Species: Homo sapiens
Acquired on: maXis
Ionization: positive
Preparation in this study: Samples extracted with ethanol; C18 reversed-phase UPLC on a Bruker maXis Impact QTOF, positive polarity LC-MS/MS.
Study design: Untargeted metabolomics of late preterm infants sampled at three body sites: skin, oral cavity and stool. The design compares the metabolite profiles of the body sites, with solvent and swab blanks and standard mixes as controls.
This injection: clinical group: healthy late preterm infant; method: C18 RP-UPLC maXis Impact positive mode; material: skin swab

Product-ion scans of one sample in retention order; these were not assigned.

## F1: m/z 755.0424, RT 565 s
# peak_mz	height
117.091	748
157.105	448
157.119	440
175.133	719
186.124	713
233.170	215
234.180	257
291.209	286
331.207	260
389.251	1000
447.290	928
448.298	363
505.332	798
506.349	401
563.374	708
621.422	777
679.468	743
680.470	276
737.512	695
738.494	239

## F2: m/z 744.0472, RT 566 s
# peak_mz	height
115.076	718
117.091	1000
157.103	384
157.122	240
175.133	592
186.126	359
233.174	325
311.184	232
313.199	347
331.210	388
387.237	397
389.254	835
390.252	197
445.280	419
447.295	922
448.297	341
503.315	330
505.337	881
506.338	220
561.365	319
563.376	780
564.383	220
621.418	648
622.421	189
679.463	567
680.458	234
737.506	511
742.500	245

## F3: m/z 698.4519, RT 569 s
# peak_mz	height
101.058	55
282.277	74
337.105	121
384.329	118
675.443	56
675.948	50
680.655	69
695.480	51
698.450	1000

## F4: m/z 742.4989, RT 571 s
# peak_mz	height
97.066	24
115.076	70
117.091	70
175.131	34
233.172	34
311.178	31
313.195	22
331.198	30
371.239	27
387.229	51
389.254	76
445.279	42
447.291	75
448.296	24
503.323	41
505.336	76
561.355	29
563.352	23
563.385	38
621.420	78
679.456	42
719.481	22
720.000	26
737.499	32
738.498	27
742.496	1000

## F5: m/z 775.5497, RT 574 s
# peak_mz	height
87.044	125
99.081	225
115.074	283
117.092	712
157.106	221
157.121	238
175.133	587
186.123	408
233.174	329
313.199	385
331.208	258
371.241	203
389.251	768
390.253	139
447.294	1000
448.299	202
503.321	142
505.336	745
506.338	213
563.377	784
564.380	294
619.400	138
621.420	625
622.422	167
679.458	583
680.469	180
737.498	435
738.504	217

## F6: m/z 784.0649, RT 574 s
# peak_mz	height
87.045	246
115.076	246
117.088	660
157.104	461
157.122	420
175.131	520
186.127	497
215.146	240
233.175	448
244.162	229
313.205	362
331.223	304
337.107	475
389.251	815
447.295	945
505.337	925
506.337	224
563.375	735
564.381	315
621.428	1000
679.459	547
680.471	389
725.834	395
726.179	229
737.498	373

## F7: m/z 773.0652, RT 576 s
# peak_mz	height
99.081	174
115.076	345
117.091	803
157.102	265
157.122	318
175.132	617
186.124	392
233.175	391
313.201	330
331.209	307
371.239	214
389.251	886
445.278	168
447.294	1000
448.293	163
503.324	287
505.337	936
506.336	265
561.362	180
563.379	788
564.382	253
619.402	156
621.418	665
622.422	273
677.447	161
679.462	490
680.462	158
737.504	501

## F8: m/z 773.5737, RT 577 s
# peak_mz	height
99.080	199
115.075	443
117.090	819
157.102	303
157.122	296
175.132	611
186.124	251
233.174	411
313.200	295
331.212	324
371.242	205
387.237	315
389.254	840
445.276	245
447.293	1000
448.297	239
503.318	357
505.334	896
506.343	271
561.362	217
563.377	725
564.383	287
621.420	766
622.418	247
679.461	529
680.467	184
737.503	531
771.515	185

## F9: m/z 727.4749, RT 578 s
# peak_mz	height
108.088	83
117.090	79
175.132	83
233.176	49
704.468	92
704.967	116
725.500	267
725.833	339
727.474	1000

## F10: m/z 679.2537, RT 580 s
# peak_mz	height
337.104	425
338.111	80
365.137	1000
366.139	242
367.144	46
677.408	52

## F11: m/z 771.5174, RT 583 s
# peak_mz	height
87.045	38
99.081	56
115.076	84
117.085	56
156.093	37
175.131	110
186.125	80
273.187	47
331.210	59
337.102	40
387.239	70
389.251	114
445.269	46
447.260	41
447.298	147
503.317	50
505.334	103
563.374	130
621.414	63
622.440	43
679.459	112
680.462	55
737.510	47
771.518	1000

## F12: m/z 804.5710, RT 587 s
# peak_mz	height
99.081	240
115.074	365
117.091	746
157.101	226
157.121	325
175.132	725
186.123	403
233.175	383
313.199	236
331.209	247
371.244	197
389.251	743
445.276	194
447.292	854
448.298	291
503.322	213
505.338	1000
506.339	214
561.360	197
563.379	762
564.382	312
621.416	642
677.448	208
679.461	673
680.467	233
737.502	493
738.509	219
795.547	315

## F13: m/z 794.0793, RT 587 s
# peak_mz	height
79.065	56
87.046	237
97.064	48
99.082	232
101.061	66
101.095	66
108.086	914
115.075	377
117.090	1000
118.094	90
137.106	380
157.122	446
158.135	52
166.128	174
173.118	80
175.133	729
176.136	117
195.150	69
204.153	123
215.166	65
233.172	336
234.176	60
251.186	76
291.216	213
309.225	176
310.224	51
367.270	135
425.307	92

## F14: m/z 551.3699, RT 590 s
# peak_mz	height
174.068	40
175.066	67
203.090	61
204.090	52
233.076	44
249.067	44
282.276	41
551.369	1000

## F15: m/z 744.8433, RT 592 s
# peak_mz	height
117.090	102
232.113	62
447.291	62
554.374	61
564.393	62
737.505	69
744.845	1000

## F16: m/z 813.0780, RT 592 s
# peak_mz	height
175.128	649
233.182	412
337.103	1000
338.106	450
389.253	938
447.305	379
505.343	559
563.377	488
564.378	512
621.425	431
622.420	455
679.454	360
737.510	834

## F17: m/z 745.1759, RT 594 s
# peak_mz	height
337.111	55
365.141	39
525.346	38
737.505	41
745.177	1000

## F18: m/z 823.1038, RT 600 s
# peak_mz	height
87.044	238
99.081	372
101.094	131
108.086	713
109.089	75
115.074	312
117.090	1000
137.105	339
157.122	421
158.120	50
159.139	97
166.128	293
173.117	63
175.133	838
195.145	60
204.155	75
215.163	49
233.175	457
234.177	66
251.184	52
291.217	171
309.224	87
349.263	64
367.267	140
425.307	72
483.349	56

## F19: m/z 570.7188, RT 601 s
# peak_mz	height
115.076	21
155.079	43
156.079	24
174.072	45
175.072	47
203.090	66
204.090	54
233.115	34
247.045	23
251.060	24
290.154	31
307.110	26
389.252	33
447.288	37
481.229	27
505.328	22
554.511	22
570.717	1000

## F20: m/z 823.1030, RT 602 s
# peak_mz	height
59.053	96
79.066	86
87.046	123
88.049	48
99.081	187
101.096	75
108.086	1000
115.076	408
117.090	635
118.095	99
137.105	292
157.124	275
159.135	68
166.127	139
175.133	575
176.140	71
195.148	57
204.152	50
233.174	298
234.176	63
291.220	93
349.267	58
367.273	81
425.315	97
541.393	59

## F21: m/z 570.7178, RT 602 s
# peak_mz	height
117.091	25
174.073	35
175.074	24
203.097	33
233.112	50
247.044	27
261.136	31
282.284	28
365.151	22
389.252	23
447.292	26
505.326	25
563.388	28
570.718	1000

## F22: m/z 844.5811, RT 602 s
# peak_mz	height
99.080	16
117.091	11
175.134	15
186.125	15
206.136	11
233.176	10
331.208	10
337.101	9
389.258	12
447.294	20
505.332	29
561.359	9
563.379	14
621.423	14
622.426	9
679.462	18
680.463	18
737.504	19
844.581	1000

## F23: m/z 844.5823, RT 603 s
# peak_mz	height
115.076	11
117.087	9
157.107	10
157.122	17
175.134	16
233.172	15
313.198	9
331.212	10
337.104	15
389.251	22
447.288	11
448.299	12
505.338	18
563.379	23
621.417	27
795.556	15
838.135	9
844.583	1000

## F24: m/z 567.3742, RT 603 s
# peak_mz	height
174.071	402
203.088	1000
204.089	543
232.113	389
233.113	338
249.061	359
251.054	427
282.272	547
283.281	385
310.308	744
448.306	350

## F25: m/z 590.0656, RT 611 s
# peak_mz	height
157.125	11
174.066	22
175.068	30
175.131	12
186.127	11
203.094	25
204.093	35
232.112	27
233.110	11
247.052	11
249.061	14
261.131	21
262.137	13
313.203	15
365.153	18
389.258	13
447.294	25
559.029	16
563.373	15
564.379	12
590.065	1000

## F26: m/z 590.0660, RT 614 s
# peak_mz	height
155.077	10
161.081	17
174.073	23
203.093	17
204.090	22
232.112	30
233.106	14
247.048	10
249.066	32
251.052	12
261.136	12
307.109	26
380.248	11
409.268	16
447.292	11
467.308	10
505.333	19
559.024	15
563.370	11
580.362	10
590.065	1000

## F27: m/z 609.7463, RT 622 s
# peak_mz	height
117.090	24
174.075	21
203.094	18
204.091	19
249.059	22
389.251	37
447.304	21
448.294	18
525.356	16
563.377	16
609.748	1000

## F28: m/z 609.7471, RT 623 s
# peak_mz	height
155.078	15
174.070	29
203.092	28
204.085	9
233.116	14
261.134	12
313.198	10
351.226	10
365.139	13
389.254	27
409.269	10
409.768	12
438.287	16
447.293	18
448.300	9
467.310	11
467.810	13
505.342	24
563.377	12
609.748	1000

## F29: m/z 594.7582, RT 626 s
# peak_mz	height
59.054	183
81.030	117
87.043	203
99.081	286
101.098	164
108.086	1000
115.075	398
117.091	839
137.106	407
157.122	626
166.128	374
175.133	583
186.123	153
195.146	126
233.175	329
313.194	153
331.212	218
371.239	226
389.253	617
390.258	117
429.274	150
447.292	646
448.294	206
505.335	493
506.336	121
545.366	132
563.378	405
564.380	136

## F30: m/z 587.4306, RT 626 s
# peak_mz	height
59.053	74
79.063	133
87.045	437
99.081	371
101.060	63
101.097	116
108.087	182
115.076	381
117.091	857
118.095	62
137.106	105
157.122	312
175.133	611
233.175	226
251.187	52
331.950	54
393.970	65
455.984	91
475.995	61
558.017	1000
559.023	75

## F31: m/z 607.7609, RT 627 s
# peak_mz	height
117.091	534
134.039	229
155.083	417
174.072	1000
175.069	252
203.093	934
204.091	557
232.114	695
249.062	463
261.134	372
290.160	438
322.204	224
328.175	224
351.220	277
365.142	341
380.245	499
380.752	285
389.252	491
409.268	494
409.766	254
438.290	346
438.787	361
447.294	644
467.310	272
487.318	232
505.335	687
539.273	239
563.387	445

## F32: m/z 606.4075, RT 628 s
# peak_mz	height
87.045	281
99.080	380
115.075	327
117.091	531
155.082	414
174.073	1000
175.131	310
203.092	875
204.093	370
232.115	990
233.110	264
261.132	423
313.203	401
328.182	373
380.246	536
380.749	312
389.248	442
409.261	406
409.765	281
410.274	541
438.282	312
438.798	324
439.290	267
447.294	735
467.816	301
505.337	591
563.374	392
564.377	356

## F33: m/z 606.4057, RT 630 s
# peak_mz	height
115.074	302
117.092	779
174.071	819
175.134	383
203.090	604
204.095	352
232.110	794
233.113	365
261.134	430
313.197	664
322.204	293
328.184	308
331.206	333
351.223	411
371.246	296
380.244	610
380.746	361
389.252	511
390.257	312
409.776	355
438.289	1000
439.292	312
447.295	841
467.313	371
467.810	349
496.330	296
505.330	452
563.384	530

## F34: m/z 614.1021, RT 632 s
# peak_mz	height
108.087	1000
117.091	713
137.106	510
166.129	852
174.069	515
175.132	717
195.146	337
232.115	595
389.250	907
447.295	806
505.337	337
558.028	321
563.375	785
610.748	797
611.084	439
611.386	506
611.890	502
612.387	401

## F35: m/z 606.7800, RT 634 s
# peak_mz	height
87.046	244
97.066	152
99.082	363
108.087	150
117.091	1000
155.080	240
174.071	320
175.132	289
203.095	314
291.213	166
447.287	164
505.337	152
563.378	279
603.421	209

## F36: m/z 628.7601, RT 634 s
# peak_mz	height
115.074	19
174.072	20
232.113	30
233.168	18
249.068	26
286.886	16
313.196	20
380.752	16
389.253	25
409.275	23
409.774	23
438.284	22
447.291	39
467.303	16
496.329	27
505.332	26
563.384	28
564.368	16
564.409	16
621.430	25
622.433	18
625.038	16
626.029	18
628.758	1000

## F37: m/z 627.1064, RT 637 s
# peak_mz	height
117.091	29
174.073	28
203.091	26
232.115	61
261.134	27
351.223	27
371.243	23
380.240	36
389.251	30
409.267	41
438.287	36
438.790	25
447.299	44
467.309	36
477.985	41
496.329	31
505.337	43
525.352	22
541.013	32
542.015	74
560.017	25
563.377	28
621.415	44
622.426	24
623.029	92
624.033	1000
624.393	32
625.040	131

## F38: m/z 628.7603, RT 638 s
# peak_mz	height
174.072	32
175.072	16
175.131	14
203.095	16
232.106	13
261.133	10
286.887	11
313.200	12
351.230	11
380.248	11
380.748	10
389.252	22
409.269	23
409.771	14
438.284	14
438.792	12
447.296	36
467.311	18
467.810	14
496.331	13
505.333	22
506.340	16
525.353	15
539.273	11
563.377	24
621.423	22
622.421	15
628.761	1000

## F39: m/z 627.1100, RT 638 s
# peak_mz	height
115.076	34
117.092	29
155.078	67
174.069	44
175.070	26
203.094	62
232.114	34
261.130	30
313.197	30
331.208	25
351.226	32
380.248	33
389.251	46
393.971	25
438.289	46
447.292	58
467.305	25
477.993	37
496.328	36
505.336	52
525.359	22
542.010	86
560.024	34
563.371	51
621.420	49
623.030	127
624.035	1000
625.036	124

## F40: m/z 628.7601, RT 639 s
# peak_mz	height
117.092	22
155.077	14
174.071	16
175.132	24
203.093	11
204.092	10
232.111	20
249.061	13
261.134	11
262.131	11
290.153	10
313.197	11
380.245	23
380.748	10
389.252	29
409.271	21
409.760	12
438.287	24
447.294	43
448.291	13
467.312	20
467.811	13
496.331	12
496.834	10
505.338	30
563.377	30
621.422	24
628.760	1000

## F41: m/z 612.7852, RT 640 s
# peak_mz	height
87.044	281
99.079	162
108.085	1000
115.074	242
117.090	644
137.107	310
157.121	525
166.126	323
175.132	580
176.136	100
186.123	182
195.149	166
215.140	107
224.169	89
233.173	353
273.167	130
331.210	214
371.242	92
387.234	114
389.252	391
429.276	119
447.292	513
487.327	122
505.337	334
506.339	143
563.379	413
564.387	120
609.382	123

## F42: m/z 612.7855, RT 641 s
# peak_mz	height
79.066	99
81.032	124
87.045	481
99.081	317
108.086	1000
115.075	406
117.091	581
137.107	493
157.122	433
159.137	103
166.128	296
175.132	562
186.121	134
195.152	197
215.133	107
233.175	423
255.159	100
313.198	101
331.209	156
371.240	95
389.251	432
429.291	136
447.292	538
448.300	293
505.333	494
506.341	164
563.375	370
564.382	123

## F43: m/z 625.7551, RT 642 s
# peak_mz	height
331.954	24
393.972	44
413.979	26
415.975	23
455.990	36
475.994	40
477.989	50
478.994	28
540.007	140
541.010	78
558.018	55
559.023	26
622.030	904
623.033	1000
624.035	178

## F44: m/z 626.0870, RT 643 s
# peak_mz	height
478.992	30
540.008	35
541.009	92
559.019	28
622.032	98
623.033	1000
624.036	181

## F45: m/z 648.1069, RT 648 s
# peak_mz	height
117.089	18
174.073	19
175.131	31
232.115	28
261.137	44
313.202	19
337.104	332
338.108	72
342.222	20
371.236	19
380.243	27
389.251	34
409.266	35
409.764	27
438.290	31
447.291	60
467.320	19
495.324	19
505.342	35
525.358	37
525.847	20
539.276	20
563.376	38
621.412	35
648.106	1000

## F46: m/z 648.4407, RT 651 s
# peak_mz	height
117.090	28
175.132	20
203.087	10
233.111	11
313.199	10
337.103	116
338.106	17
342.218	13
351.230	12
371.241	16
380.244	31
389.251	30
409.266	26
438.287	34
438.783	18
445.269	11
447.295	42
448.302	13
467.310	25
467.814	25
496.331	21
503.330	14
505.333	30
525.352	19
525.848	10
563.374	26
621.415	34
648.441	1000

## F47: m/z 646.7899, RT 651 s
# peak_mz	height
117.092	326
157.122	212
174.073	321
175.134	336
232.112	246
313.200	273
331.204	234
337.105	1000
351.228	225
380.245	246
380.742	226
389.253	561
390.254	191
409.268	517
409.767	191
438.284	504
438.794	332
447.292	602
467.305	422
467.814	242
496.326	347
496.826	191
505.337	529
525.351	348
563.375	456
564.381	231
621.424	588
622.419	235

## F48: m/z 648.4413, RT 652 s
# peak_mz	height
117.091	27
174.070	20
175.135	18
186.125	14
203.092	14
232.117	14
313.196	14
331.206	20
337.103	101
338.111	18
351.222	14
380.246	28
389.250	27
409.266	46
409.771	20
438.291	33
438.793	14
447.291	45
467.305	34
496.330	25
505.339	31
506.340	15
525.359	17
563.379	27
583.389	14
621.420	40
622.420	14
648.442	1000

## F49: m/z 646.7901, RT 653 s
# peak_mz	height
117.091	377
155.080	336
174.071	305
203.094	224
215.147	235
232.113	435
273.183	243
313.198	317
337.104	1000
351.224	215
371.235	252
380.244	425
389.253	707
409.270	633
409.773	293
438.288	665
438.787	314
447.292	825
467.309	629
467.812	294
487.324	298
496.331	289
505.334	641
525.350	300
554.373	248
563.370	595
621.416	739
622.420	286

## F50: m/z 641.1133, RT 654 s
# peak_mz	height
117.091	653
175.133	241
233.172	230
313.199	335
331.207	299
342.217	260
351.227	347
371.240	322
380.246	729
380.751	321
389.251	723
409.266	752
409.766	435
429.279	268
437.280	230
438.286	950
438.793	408
447.293	1000
467.310	963
467.811	374
496.332	629
496.833	252
503.323	210
505.335	665
525.352	456
554.375	259
563.375	489
621.421	371

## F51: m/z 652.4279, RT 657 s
# peak_mz	height
157.124	26
174.071	54
209.033	41
232.111	27
233.174	27
290.155	37
331.206	31
337.105	700
338.106	184
339.106	40
447.297	25
481.237	27
505.331	35
563.377	40
598.315	26
621.416	57
648.116	28
648.440	125
648.682	34
648.775	1000
649.041	48
649.111	887
649.443	503
649.773	114
650.123	59
